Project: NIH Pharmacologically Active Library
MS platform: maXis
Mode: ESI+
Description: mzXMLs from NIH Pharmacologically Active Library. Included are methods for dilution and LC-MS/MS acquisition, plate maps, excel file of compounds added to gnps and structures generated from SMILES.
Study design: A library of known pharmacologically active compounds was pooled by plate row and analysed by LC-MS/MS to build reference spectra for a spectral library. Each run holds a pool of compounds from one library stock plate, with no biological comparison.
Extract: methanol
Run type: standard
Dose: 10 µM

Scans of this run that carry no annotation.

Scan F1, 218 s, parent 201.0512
> 87.980:26
> 137.044:22
> 137.966:21
> 139.049:14
> 140.061:19
> 165.069:100
> 165.147:9
> 166.074:19
> 167.937:8
> 199.028:19

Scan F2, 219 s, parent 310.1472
> 118.943:26
> 158.868:37
> 166.188:6
> 171.098:24
> 173.974:28
> 177.091:24
> 184.114:22
> 192.112:36
> 193.120:24
> 208.896:29
> 231.972:19
> 247.138:24
> 249.136:100
> 250.126:17

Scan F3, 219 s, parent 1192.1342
> 107.963:13
> 138.181:16
> 200.065:13
> 216.085:22
> 229.270:15
> 230.039:17
> 233.873:14
> 271.116:100
> 272.115:19
> 273.131:22
> 309.208:15
> 363.161:11
> 375.007:11
> 400.808:15
> 431.118:16
> 431.149:12
> 454.089:10
> 516.138:19
> 571.613:10
> 578.735:17
> 601.111:13
> 632.691:14
> 655.342:14
> 658.046:16
> 720.775:11
> 735.781:11
> 738.813:12
> 766.341:14
> 797.921:14
> 853.380:13
> 866.049:14
> 944.003:25
> 945.014:10
> 974.622:14
> 1051.641:14
> 1150.972:10

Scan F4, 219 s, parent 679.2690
> 59.068:26
> 118.122:31
> 147.011:25
> 160.990:40
> 181.072:29
> 204.851:35
> 211.039:22
> 261.029:26
> 271.120:87
> 272.119:60
> 272.937:11
> 303.349:15
> 305.843:29
> 319.949:24
> 321.075:17
> 325.085:28
> 343.201:12
> 374.017:22
> 390.857:20
> 397.171:27
> 409.984:20
> 422.903:27
> 429.354:10
> 431.134:100
> 431.215:24
> 432.136:50
> 432.800:12
> 433.126:35
> 433.819:22
> 446.845:15
> 465.217:26
> 521.732:18
> 521.837:34
> 528.103:19
> 538.023:27
> 593.974:21

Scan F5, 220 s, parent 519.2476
> 106.874:12
> 126.926:14
> 133.979:10
> 149.946:10
> 158.089:7
> 165.040:12
> 184.936:14
> 189.837:15
> 199.076:13
> 206.810:11
> 228.860:12
> 234.977:10
> 251.043:10
> 254.158:12
> 269.943:8
> 271.117:100
> 271.161:8
> 271.220:7
> 272.121:21
> 274.036:6
> 274.112:9
> 274.284:9
> 295.189:8
> 318.715:14
> 319.889:10
> 319.946:12
> 325.100:10
> 341.245:12
> 359.254:11
> 360.251:10
> 383.873:9
> 433.943:10
> 447.026:9
> 455.949:14
> 500.113:12
> 505.285:9

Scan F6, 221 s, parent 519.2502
> 52.922:9
> 92.018:11
> 92.116:9
> 121.066:15
> 132.103:6
> 151.086:14
> 167.164:13
> 194.031:13
> 195.061:10
> 208.985:15
> 225.955:6
> 232.925:11
> 247.937:12
> 259.139:7
> 260.316:10
> 268.950:15
> 271.060:10
> 271.116:100
> 272.120:20
> 273.246:15
> 279.047:11
> 291.131:11
> 293.124:14
> 305.095:10
> 338.194:8
> 357.890:13
> 358.003:11
> 366.042:12
> 371.151:6
> 389.882:13
> 394.857:9
> 405.102:9
> 424.474:16
> 432.138:11
> 455.120:17
> 476.941:7

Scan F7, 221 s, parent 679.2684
> 93.955:18
> 128.108:18
> 148.863:8
> 250.217:14
> 261.975:24
> 271.024:12
> 271.113:92
> 272.073:20
> 272.122:28
> 301.204:9
> 306.090:20
> 313.905:14
> 357.833:14
> 390.837:23
> 399.172:8
> 410.173:17
> 429.708:15
> 429.853:18
> 431.054:11
> 431.134:100
> 431.184:22
> 432.134:89
> 433.115:15
> 433.405:14
> 434.947:16
> 442.116:4
> 510.785:12
> 543.332:9
> 569.997:17
> 577.080:12
> 635.959:17
> 645.162:19
> 648.204:10

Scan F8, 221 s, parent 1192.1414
> 133.135:21
> 179.810:16
> 271.115:100
> 272.109:29
> 272.135:27
> 275.112:12
> 289.107:11
> 340.901:21
> 343.832:17
> 422.241:15
> 431.125:33
> 433.110:13
> 451.353:14
> 519.816:13
> 592.873:16
> 623.886:13
> 633.662:11
> 677.812:22
> 687.667:16
> 699.097:16
> 720.422:12
> 736.753:16
> 762.730:12
> 780.521:15
> 783.989:14
> 804.986:16
> 826.896:11
> 843.328:15
> 859.104:16
> 943.990:37
> 944.043:28
> 944.127:13
> 944.957:32
> 945.736:12
> 945.858:15
> 1067.545:12

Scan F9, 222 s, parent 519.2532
> 131.854:6
> 154.105:7
> 173.898:5
> 210.016:7
> 215.068:7
> 215.927:3
> 249.145:5
> 269.104:4
> 270.860:16
> 271.119:100
> 272.122:20
> 273.114:5
> 273.934:6
> 297.935:6
> 302.141:6
> 321.939:4
> 333.100:6
> 339.939:3
> 341.228:4
> 365.034:5
> 372.994:4
> 390.810:6
> 393.885:4
> 453.942:6

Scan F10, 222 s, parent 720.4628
> 48.961:11
> 69.934:9
> 92.020:9
> 105.107:9
> 116.071:37
> 116.104:9
> 117.120:17
> 128.108:9
> 144.107:24
> 145.092:11
> 148.824:11
> 158.117:100
> 159.117:17
> 160.122:9
> 163.805:13
> 176.130:9
> 189.029:10
> 233.149:12
> 239.973:10
> 243.063:9
> 250.053:8
> 286.204:10
> 310.911:12
> 312.042:9
> 359.103:10
> 374.872:8
> 375.165:8
> 382.969:9
> 529.847:10
> 540.367:10
> 553.412:9
> 558.354:13
> 561.353:9
> 576.367:11
> 576.400:8
> 577.395:14

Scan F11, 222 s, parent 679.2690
> 127.826:17
> 166.165:16
> 189.922:19
> 248.881:9
> 259.209:27
> 270.768:17
> 271.117:89
> 272.111:40
> 287.073:11
> 305.099:14
> 337.024:17
> 348.093:19
> 357.438:15
> 371.684:13
> 375.003:12
> 377.168:21
> 381.863:19
> 385.270:10
> 397.154:16
> 398.702:13
> 400.015:14
> 406.249:13
> 410.020:29
> 424.009:20
> 431.067:14
> 431.127:100
> 432.138:28
> 433.131:11
> 435.155:14
> 437.117:15
> 472.340:18
> 509.068:12
> 528.359:18
> 538.735:10
> 616.263:11
> 660.688:11

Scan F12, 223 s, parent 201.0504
> 131.058:12
> 139.050:10
> 140.057:14
> 152.066:12
> 157.959:9
> 159.094:4
> 163.062:13
> 164.994:7
> 165.072:100
> 166.071:36
> 167.084:32
> 168.062:13
> 174.989:4
> 176.974:13

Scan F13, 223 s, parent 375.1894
> 165.071:46
> 166.079:84
> 167.082:8
> 168.093:4
> 183.083:5
> 193.077:8
> 201.047:100
> 202.052:15
> 203.044:34
> 204.046:5

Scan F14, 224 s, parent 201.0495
> 48.026:12
> 74.016:11
> 80.002:7
> 98.001:13
> 108.875:10
> 131.984:7
> 139.050:8
> 140.955:9
> 158.099:11
> 163.060:12
> 164.057:13
> 164.085:15
> 164.195:10
> 165.069:100
> 165.160:13
> 165.813:4
> 166.003:9
> 166.078:16
> 176.982:11
> 199.035:9

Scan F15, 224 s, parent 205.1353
> 98.994:40
> 103.954:38
> 115.057:41
> 138.961:36
> 152.064:42
> 163.052:9
> 164.065:15
> 165.072:100
> 166.076:47
> 166.095:50
> 167.087:69
> 168.952:33

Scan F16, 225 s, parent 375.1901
> 165.071:61
> 166.078:86
> 167.083:5
> 183.077:3
> 193.076:4
> 201.047:100
> 202.052:12
> 203.045:30
> 204.050:4

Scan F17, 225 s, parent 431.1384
> 52.995:71
> 123.023:88
> 135.001:58
> 143.085:45
> 144.975:64
> 154.039:71
> 183.070:42
> 190.128:59
> 205.932:52
> 206.135:47
> 207.119:58
> 218.014:44
> 218.085:64
> 224.924:58
> 232.163:67
> 248.216:71
> 256.270:58
> 258.105:48
> 272.132:52
> 275.165:100
> 279.124:79
> 282.108:74
> 300.148:73
> 301.138:64
> 305.082:53
> 310.105:42
> 317.856:73
> 337.094:70
> 346.143:59
> 347.140:65
> 364.152:47
> 365.156:53
> 373.321:48
> 375.138:50
> 388.155:52
> 412.155:52

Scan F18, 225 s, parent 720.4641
> 46.916:12
> 113.057:10
> 116.065:15
> 116.108:11
> 117.075:15
> 117.112:10
> 121.988:12
> 125.894:10
> 127.075:13
> 139.165:10
> 157.844:12
> 158.117:100
> 159.122:31
> 160.114:12
> 233.162:10
> 234.154:10
> 245.180:12
> 247.170:15
> 280.322:11
> 365.247:10
> 408.273:11
> 431.108:9
> 434.844:11
> 464.308:11
> 490.960:11
> 501.730:13
> 522.341:13
> 558.349:11
> 559.363:11
> 562.340:10
> 562.387:10
> 576.384:14
> 577.388:13
> 579.454:12
> 596.912:9
> 709.964:15

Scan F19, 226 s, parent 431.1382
> 75.972:5
> 136.916:7
> 147.041:8
> 158.069:15
> 160.080:9
> 168.089:12
> 176.083:8
> 189.117:5
> 192.090:14
> 211.114:9
> 215.033:16
> 221.226:13
> 230.039:13
> 232.100:9
> 250.044:5
> 250.113:11
> 273.164:9
> 283.108:11
> 293.084:11
> 298.114:4
> 303.124:13
> 304.102:13
> 310.129:9
> 313.154:15
> 333.134:7
> 346.143:10
> 362.214:3
> 387.148:10
> 407.715:11
> 413.984:12
> 420.472:4
> 425.355:8
> 426.863:9
> 431.135:100

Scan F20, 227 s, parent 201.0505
> 109.074:9
> 114.133:12
> 125.003:11
> 128.054:10
> 131.978:7
> 141.940:10
> 163.055:11
> 164.063:11
> 164.826:14
> 165.071:100
> 166.080:30
> 167.082:12
> 168.125:5
> 171.098:17
> 178.931:11

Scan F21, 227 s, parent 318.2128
> 93.068:23
> 116.109:100
> 140.915:20
> 147.113:21
> 152.996:20
> 165.931:13
> 167.167:11
> 168.079:9
> 198.089:18
> 202.109:24
> 207.974:19
> 233.077:22
> 260.062:22
> 260.875:17
> 262.063:21
> 284.846:15
> 296.004:14
> 316.130:21
> 316.350:9
> 318.211:57

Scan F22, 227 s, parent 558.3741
> 98.095:27
> 116.074:30
> 116.110:31
> 123.084:27
> 149.136:23
> 158.121:100
> 159.117:20
> 161.131:13
> 173.036:35
> 214.086:29
> 224.065:24
> 233.151:22
> 233.186:8
> 270.307:20
> 277.043:21
> 287.067:21
> 289.202:26
> 340.920:19
> 356.179:21
> 359.809:12
> 382.996:19
> 397.163:19
> 415.938:23
> 429.016:30
> 431.137:21
> 468.159:15
> 519.163:18

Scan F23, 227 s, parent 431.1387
> 113.106:63
> 127.094:73
> 145.049:98
> 157.839:96
> 162.062:78
> 174.103:82
> 182.933:43
> 192.076:49
> 198.919:59
> 202.097:65
> 208.109:33
> 213.059:78
> 213.143:90
> 227.075:65
> 228.812:86
> 250.242:45
> 251.077:100
> 254.130:78
> 274.775:75
> 282.128:55
> 288.840:51
> 313.119:73
> 319.103:86
> 321.150:92
> 368.671:61
> 385.986:55
> 406.871:80
> 426.924:41
> 428.163:31

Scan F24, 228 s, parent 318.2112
> 91.061:28
> 93.907:17
> 104.092:18
> 114.092:7
> 116.107:100
> 123.121:21
> 131.927:24
> 148.109:27
> 203.049:19
> 204.817:18
> 205.210:5
> 218.023:22
> 243.125:10
> 260.059:30
> 261.113:21
> 262.324:13
> 262.820:11
> 283.772:19

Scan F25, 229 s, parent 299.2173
> 93.932:36
> 183.103:26
> 184.113:41
> 185.122:100
> 186.121:21
> 196.116:17
> 198.116:22
> 210.091:13
> 210.128:25
> 212.107:15
> 212.147:23
> 213.140:21
> 214.027:23
> 224.140:25
> 238.169:34
> 241.174:30
> 254.187:25
> 256.123:14
> 284.124:19

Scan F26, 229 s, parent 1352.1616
> 133.976:8
> 203.861:6
> 226.946:7
> 274.930:8
> 295.973:8
> 353.857:5
> 358.142:8
> 397.174:7
> 409.315:6
> 425.141:5
> 426.718:8
> 430.245:6
> 430.968:7
> 431.130:100
> 431.220:8
> 432.134:63
> 433.133:16
> 433.417:5
> 434.151:7
> 434.207:7
> 447.783:5
> 449.124:7
> 472.185:5
> 596.776:5
> 611.190:5
> 676.155:5
> 738.434:5
> 784.680:5
> 853.868:8
> 897.858:5
> 916.628:9
> 969.360:7
> 1015.706:11
> 1116.854:6
> 1126.058:6
> 1185.789:5

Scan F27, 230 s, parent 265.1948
> 47.958:11
> 48.023:7
> 48.046:6
> 58.038:8
> 85.063:10
> 106.067:11
> 112.082:11
> 120.046:44
> 120.085:12
> 121.047:10
> 127.054:6
> 136.834:10
> 136.981:10
> 137.045:14
> 137.067:16
> 138.987:9
> 149.116:15
> 154.029:13
> 156.148:15
> 165.050:9
> 176.106:100
> 177.110:22
> 191.046:11
> 192.971:13
> 208.100:12
> 220.132:12
> 234.958:11

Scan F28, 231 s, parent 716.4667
> 116.070:29
> 123.087:25
> 134.997:24
> 144.102:25
> 155.105:28
> 158.119:100
> 159.119:25
> 172.042:21
> 177.120:23
> 199.073:23
> 233.144:21
> 251.204:29
> 254.177:18
> 261.045:18
> 272.188:35
> 282.071:20
> 284.997:26
> 302.951:21
> 310.098:25
> 319.871:28
> 324.150:34
> 383.109:26
> 384.915:26
> 400.171:28
> 401.996:24
> 404.858:30
> 412.939:21
> 431.112:28
> 431.125:27
> 433.136:18
> 493.084:22
> 516.039:21
> 571.205:19
> 714.377:38
> 714.457:19
> 714.895:34

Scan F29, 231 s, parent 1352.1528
> 168.812:7
> 173.028:5
> 188.802:6
> 221.114:7
> 229.810:9
> 246.810:8
> 252.163:8
> 261.222:6
> 392.744:9
> 406.213:5
> 418.051:5
> 421.893:6
> 428.665:6
> 430.997:6
> 431.033:5
> 431.132:100
> 432.133:10
> 433.123:7
> 433.136:6
> 433.145:11
> 433.724:6
> 434.143:7
> 437.217:6
> 472.155:6
> 545.500:6
> 583.918:7
> 651.161:5
> 679.124:8
> 710.887:8
> 730.554:7
> 733.753:5
> 844.757:6
> 874.910:7
> 908.241:6
> 973.554:7
> 1260.785:5

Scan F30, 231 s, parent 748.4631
> 52.954:21
> 98.095:14
> 105.140:12
> 116.070:34
> 116.110:12
> 123.079:17
> 123.116:26
> 127.072:19
> 158.118:100
> 174.113:15
> 186.142:14
> 234.151:17
> 235.126:12
> 272.182:12
> 298.110:19
> 319.135:12
> 323.186:11
> 328.208:16
> 329.944:11
> 337.105:12
> 348.929:16
> 378.855:13
> 382.848:12
> 419.114:16
> 431.137:16
> 439.117:12
> 439.167:21
> 482.311:17
> 486.850:13
> 488.089:16
> 517.835:15
> 556.902:13
> 574.362:16
> 576.349:15
> 594.367:15
> 746.390:19

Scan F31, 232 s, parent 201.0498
> 96.936:9
> 110.970:7
> 121.003:9
> 129.973:4
> 139.010:11
> 139.055:9
> 140.067:12
> 140.955:7
> 149.014:5
> 155.068:9
> 156.101:7
> 156.972:8
> 163.056:10
> 163.076:9
> 164.059:8
> 164.966:9
> 165.071:100
> 165.178:9
> 166.077:57
> 167.079:7
> 168.062:9
> 170.069:6
> 170.097:7
> 176.977:7
> 187.105:8
> 196.053:10
> 199.042:9

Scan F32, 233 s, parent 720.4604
> 51.954:21
> 75.896:18
> 99.081:20
> 100.073:18
> 102.054:26
> 102.089:26
> 107.979:21
> 113.087:18
> 115.094:22
> 123.079:24
> 124.056:23
> 124.083:19
> 126.092:20
> 127.078:23
> 137.087:19
> 143.109:22
> 144.101:100
> 145.101:19
> 158.123:36
> 177.130:23
> 233.153:17
> 234.160:16
> 250.154:22
> 262.191:17
> 289.202:17
> 307.178:19
> 313.172:17
> 325.211:17
> 365.209:19
> 408.277:20
> 464.119:22
> 491.079:22
> 493.097:17
> 513.902:18
> 524.550:17
> 525.358:22

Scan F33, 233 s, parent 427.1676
> 145.101:44
> 147.118:44
> 159.116:47
> 171.116:44
> 175.040:36
> 197.096:42
> 207.063:37
> 209.095:40
> 213.089:44
> 215.110:64
> 225.092:38
> 225.121:69
> 227.143:40
> 237.128:40
> 243.141:61
> 247.062:54
> 249.076:90
> 253.120:75
> 255.141:49
> 271.134:67
> 273.110:39
> 281.121:50
> 282.120:47
> 289.145:48
> 299.128:87
> 301.143:67
> 309.111:61
> 317.139:76
> 319.153:36
> 327.121:68
> 335.149:67
> 345.134:100
> 346.138:53
> 363.147:44
> 409.150:43
> 410.150:41

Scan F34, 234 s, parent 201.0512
> 65.980:4
> 74.103:4
> 76.037:3
> 77.001:5
> 104.975:5
> 107.845:5
> 115.036:5
> 115.056:6
> 116.978:4
> 127.045:7
> 128.954:5
> 139.053:5
> 144.077:4
> 146.995:5
> 154.034:4
> 160.906:5
> 163.051:6
> 164.062:7
> 164.943:4
> 165.071:100
> 166.078:47
> 167.080:10
> 168.060:10

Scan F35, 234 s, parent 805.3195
> 147.891:11
> 162.212:15
> 199.149:7
> 290.713:16
> 314.120:10
> 314.183:11
> 331.993:10
> 338.190:10
> 347.091:11
> 355.135:8
> 377.152:11
> 397.165:100
> 397.229:9
> 397.336:15
> 398.169:39
> 399.172:16
> 399.267:14
> 400.162:11
> 413.113:8
> 431.130:70
> 432.132:14
> 449.149:9
> 451.269:10
> 493.278:9
> 504.994:8
> 511.806:12
> 516.083:11
> 567.576:9
> 578.687:8
> 616.066:6
> 697.997:10
> 712.989:6
> 733.359:12
> 802.430:9
> 802.954:18
> 803.453:12

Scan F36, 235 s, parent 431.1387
> 105.940:43
> 128.913:51
> 144.867:51
> 153.092:48
> 157.097:56
> 163.009:41
> 171.117:71
> 172.079:48
> 177.091:47
> 182.105:60
> 188.941:45
> 190.103:72
> 202.066:53
> 209.129:47
> 225.100:70
> 230.051:49
> 234.992:51
> 238.133:52
> 244.122:100
> 245.118:54
> 256.129:55
> 267.031:47
> 268.826:59
> 272.122:41
> 278.868:52
> 301.121:46
> 302.079:44
> 312.137:55
> 318.150:47
> 322.110:53
> 329.178:53
> 330.154:47
> 339.869:44
> 374.163:41
> 387.124:54
> 425.002:47

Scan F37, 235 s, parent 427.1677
> 93.070:26
> 95.089:26
> 114.060:28
> 121.099:26
> 133.099:28
> 135.043:25
> 142.078:25
> 154.830:27
> 173.987:26
> 181.098:37
> 201.085:39
> 205.048:32
> 209.099:30
> 210.138:29
> 211.071:27
> 217.045:28
> 223.021:25
> 224.152:25
> 234.090:25
> 243.050:27
> 250.075:26
> 253.118:33
> 256.142:26
> 261.145:27
> 266.102:27
> 281.113:37
> 299.130:61
> 301.137:27
> 307.120:27
> 317.140:54
> 318.087:31
> 318.143:29
> 327.117:73
> 345.137:100
> 377.180:28
> 427.167:31

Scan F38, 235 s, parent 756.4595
> 152.049:7
> 158.115:7
> 193.081:4
> 309.156:10
> 327.180:6
> 345.207:4
> 349.202:4
> 357.856:4
> 366.195:4
> 379.253:6
> 383.191:4
> 392.239:5
> 405.054:4
> 405.232:6
> 412.838:4
> 422.284:8
> 423.238:17
> 424.234:7
> 441.241:5
> 466.276:15
> 466.319:4
> 484.279:6
> 485.303:4
> 487.296:4
> 536.359:6
> 562.349:4
> 578.592:4
> 580.341:8
> 581.339:5
> 582.356:5
> 598.352:32
> 599.352:12
> 602.934:4
> 711.444:4
> 738.433:10
> 756.450:100

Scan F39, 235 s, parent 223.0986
> 101.946:41
> 103.055:26
> 122.096:49
> 133.100:39
> 142.904:45
> 157.919:23
> 178.077:100
> 184.958:36
> 201.069:37

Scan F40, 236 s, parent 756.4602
> 175.128:11
> 279.134:13
> 293.786:13
> 297.134:12
> 307.157:11
> 309.163:28
> 327.176:17
> 351.182:12
> 367.212:14
> 369.189:13
> 390.240:12
> 393.265:14
> 404.266:11
> 405.227:13
> 410.252:16
> 423.238:25
> 423.284:12
> 424.237:17
> 441.250:24
> 454.239:16
> 466.273:14
> 468.240:12
> 484.280:25
> 485.269:15
> 524.970:13
> 536.352:33
> 564.338:14
> 580.351:19
> 598.352:100
> 599.351:45
> 600.362:11
> 656.536:11
> 662.803:13
> 711.404:17
> 738.437:22
> 739.440:34
